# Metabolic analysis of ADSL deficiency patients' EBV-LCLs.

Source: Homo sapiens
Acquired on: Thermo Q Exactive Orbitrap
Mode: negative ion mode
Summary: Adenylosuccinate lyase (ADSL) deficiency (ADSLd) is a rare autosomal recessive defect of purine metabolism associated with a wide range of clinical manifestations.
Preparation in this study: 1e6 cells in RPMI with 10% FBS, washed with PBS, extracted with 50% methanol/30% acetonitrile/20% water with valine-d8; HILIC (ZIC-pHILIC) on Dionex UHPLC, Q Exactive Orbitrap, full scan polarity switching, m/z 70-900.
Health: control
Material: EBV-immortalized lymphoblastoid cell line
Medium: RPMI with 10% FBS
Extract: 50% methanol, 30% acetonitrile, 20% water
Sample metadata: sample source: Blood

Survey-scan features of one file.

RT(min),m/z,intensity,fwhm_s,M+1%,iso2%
23.30,115.040,3.7e5,5,-,-
23.30,125.900,1.8e5,19,-,-
23.32,144.976,6.4e5,28,-,-
23.32,80.965,2.9e5,416,-,-
23.38,102.056,5.9e5,15,-,-
23.38,73.030,4.0e5,8,-,-
23.43,129.092,6.0e5,51,-,-
23.47,90.971,5.8e5,11,-,-
23.49,121.030,8.6e5,52,-,-
23.49,89.025,7.9e5,18,-,-
23.49,78.919,2.4e5,33,-,-
23.51,105.936,8.7e5,22,-,-
23.51,102.056,5.9e5,9,-,-
23.51,107.934,4.0e5,28,-,-
23.51,142.051,1.3e5,34,-,-
23.58,115.040,4.0e5,51,-,-
23.58,80.917,2.4e5,9,-,-
23.58,219.207,6.8e4,5,-,-
23.60,90.971,5.8e5,8,-,-
23.62,125.900,1.8e5,15,-,-
23.64,144.975,6.8e5,45,-,-
23.66,95.980,2.6e5,20,-,-
23.68,73.030,3.9e5,8,-,-
23.68,98.025,3.8e5,15,-,-
23.68,76.970,1.8e5,73,-,-
23.72,125.900,2.0e5,13,-,-
23.75,114.936,9.9e4,11,-,-
23.77,102.056,5.6e5,20,-,-
23.79,78.919,2.5e5,20,-,-
23.85,76.970,1.9e5,53,-,-
23.85,114.936,7.5e4,8,-,-
23.87,105.936,8.3e5,17,-,-
23.87,80.917,2.6e5,38,-,-
23.89,89.025,7.2e5,17,-,-
23.89,73.030,4.3e5,14,-,-
23.92,125.900,1.8e5,17,-,-
23.98,107.934,4.6e5,14,-,-
23.98,95.980,2.9e5,61,-,-
23.98,94.993,1.1e5,32,-,-
24.02,98.025,4.1e5,41,5,-
24.04,105.936,7.4e5,9,-,-
24.09,121.030,7.9e5,15,-,-
24.11,105.936,7.7e5,22,-,-
24.11,89.025,7.3e5,19,-,-
24.13,144.975,6.4e5,15,-,-
24.17,84.009,9.2e5,24,-,-
24.17,102.056,5.1e5,13,-,-
24.19,80.012,4.0e5,59,-,-
24.23,89.025,7.4e5,6,-,-
24.26,114.936,8.7e4,17,-,-
24.30,125.900,2.0e5,25,-,-
24.34,219.187,1.0e5,81,-,-
24.34,114.936,8.9e4,5,-,-
24.38,89.025,7.2e5,17,-,-
24.40,73.030,4.1e5,13,-,-
24.51,98.025,3.7e5,6,-,-
24.57,144.975,6.1e5,15,-,-
24.57,219.186,9.7e4,11,-,-
24.59,121.030,8.6e5,31,-,-
24.59,73.030,4.0e5,9,-,-
24.59,80.917,2.5e5,39,-,-
24.59,125.900,1.8e5,10,-,-
24.61,84.009,8.6e5,11,-,-
24.61,105.936,7.5e5,9,-,-
24.70,89.025,7.2e5,9,-,-
24.70,144.975,5.8e5,19,-,-
24.70,102.056,5.5e5,24,-,-
24.70,73.030,4.5e5,9,-,-
24.70,78.919,2.3e5,55,-,-
24.76,125.900,1.9e5,10,-,-
24.81,219.167,9.9e4,11,-,-
24.83,98.025,3.8e5,10,-,-
24.85,125.900,1.9e5,8,-,-
24.87,89.025,6.8e5,10,-,-
24.91,73.030,4.3e5,10,-,-
